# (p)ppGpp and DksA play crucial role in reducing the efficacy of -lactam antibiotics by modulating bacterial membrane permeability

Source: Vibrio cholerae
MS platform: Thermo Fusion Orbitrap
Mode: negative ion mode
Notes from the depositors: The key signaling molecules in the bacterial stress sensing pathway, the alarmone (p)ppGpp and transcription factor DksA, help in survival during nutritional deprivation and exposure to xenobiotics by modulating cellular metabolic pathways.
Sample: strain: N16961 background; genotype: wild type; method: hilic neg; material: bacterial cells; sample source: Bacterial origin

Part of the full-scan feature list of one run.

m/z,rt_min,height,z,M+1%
513.9958,2.00,1.2e4,-,-
925.6806,2.00,1.2e4,-,-
427.6539,2.00,1.2e4,-,-
491.4881,2.00,1.2e4,-,-
383.4849,2.00,1.2e4,-,-
444.6561,2.00,1.1e4,-,-
381.4875,2.00,1.1e4,-,-
944.2617,2.00,1.0e4,2,105
623.9962,2.00,1.0e4,-,-
791.3141,2.00,1.0e4,-,-
666.3083,2.00,1.0e4,-,-
518.6558,2.00,1.0e4,-,-
384.4830,2.00,1.0e4,-,-
928.3436,2.00,1.0e4,-,-
550.6628,2.00,1.0e4,-,-
945.3444,2.00,9.2e3,-,-
870.6794,2.00,9.0e3,-,-
656.6693,2.00,8.9e3,-,-
146.9668,2.00,8.7e3,-,-
353.9876,2.00,6.9e3,-,-
504.6361,2.00,6.6e3,-,-
500.3224,2.03,3.5e4,-,-
784.3371,2.03,2.7e4,-,-
481.3229,2.03,2.7e4,-,-
489.4914,2.03,2.5e4,-,-
730.6687,2.03,2.1e4,-,-
926.3448,2.03,2.1e4,-,-
500.9880,2.03,2.1e4,-,-
874.0079,2.03,2.0e4,-,-
785.6687,2.03,2.0e4,-,-
834.6785,2.03,2.0e4,3,113
496.9937,2.03,2.0e4,-,-
842.9858,2.03,1.8e4,-,-
765.3382,2.03,1.8e4,-,-
843.7387,2.03,1.8e4,-,-
220.9380,2.03,1.6e4,-,-
801.3399,2.03,1.5e4,-,-
678.9964,2.03,1.4e4,-,-
930.2628,2.03,1.4e4,1,79
840.7430,2.03,1.2e4,-,-
642.9958,2.03,1.2e4,-,-
839.2545,2.03,1.2e4,2,72
986.9906,2.03,1.1e4,-,-
505.3017,2.03,1.1e4,-,-
679.6626,2.03,1.1e4,-,-
819.6732,2.03,1.0e4,-,-
218.9026,2.03,1.0e4,-,-
781.6740,2.03,9.6e3,-,-
703.6407,2.03,9.5e3,-,-
987.6574,2.03,9.2e3,-,-
114.8940,2.03,9.0e3,-,-
412.2190,2.06,3.4e4,-,-
844.9830,2.06,2.0e4,-,-
130.8891,2.06,1.7e4,-,-
128.8920,2.06,1.4e4,-,-
787.0005,2.06,1.4e4,-,-
144.8696,2.09,2.5e4,-,-
103.0399,2.09,2.5e4,-,-
146.8666,2.09,1.7e4,-,-
173.0819,2.09,1.6e4,-,-
102.0195,2.09,1.6e4,-,-
190.0370,2.09,1.3e4,-,-
129.0192,2.09,1.2e4,-,-
161.8422,2.09,9.5e3,-,-
117.0555,2.09,8.9e3,-,-
185.0819,2.09,7.3e3,-,-
117.0192,2.12,3.8e4,-,-
190.0179,2.12,3.2e4,-,-
222.9681,2.12,3.1e4,-,-
166.8349,2.12,3.0e4,-,-
164.8378,2.12,2.5e4,-,-
100.9335,2.12,2.3e4,-,-
186.8284,2.12,2.1e4,-,-
96.9219,2.12,1.9e4,-,-
526.2111,2.12,1.9e4,-,-
166.8365,2.12,1.8e4,-,-
100.0039,2.12,1.6e4,-,-
845.6588,2.12,1.5e4,1,53
142.0508,2.12,1.5e4,-,-
168.8576,2.12,1.3e4,-,-
660.9577,2.12,1.3e4,-,-
158.0822,2.12,1.3e4,-,-
737.4130,2.12,1.2e4,-,-
187.0612,2.12,1.2e4,-,-
216.0514,2.12,1.1e4,-,-
202.9605,2.12,1.1e4,-,-
112.0402,2.12,1.1e4,-,-
138.8899,2.12,1.1e4,-,-
160.8436,2.12,1.1e4,-,-
293.0548,2.12,9.4e3,-,-
213.1860,2.12,8.4e3,-,-
136.8987,2.12,7.1e3,-,-
482.5595,2.15,4.6e4,-,-
408.6269,2.15,4.3e4,-,-
318.7202,2.15,3.8e4,-,-
480.5621,2.15,3.8e4,-,-
336.6916,2.15,3.6e4,-,-
484.5568,2.15,3.0e4,-,-
410.6241,2.15,2.8e4,-,-
242.7904,2.15,2.2e4,-,-
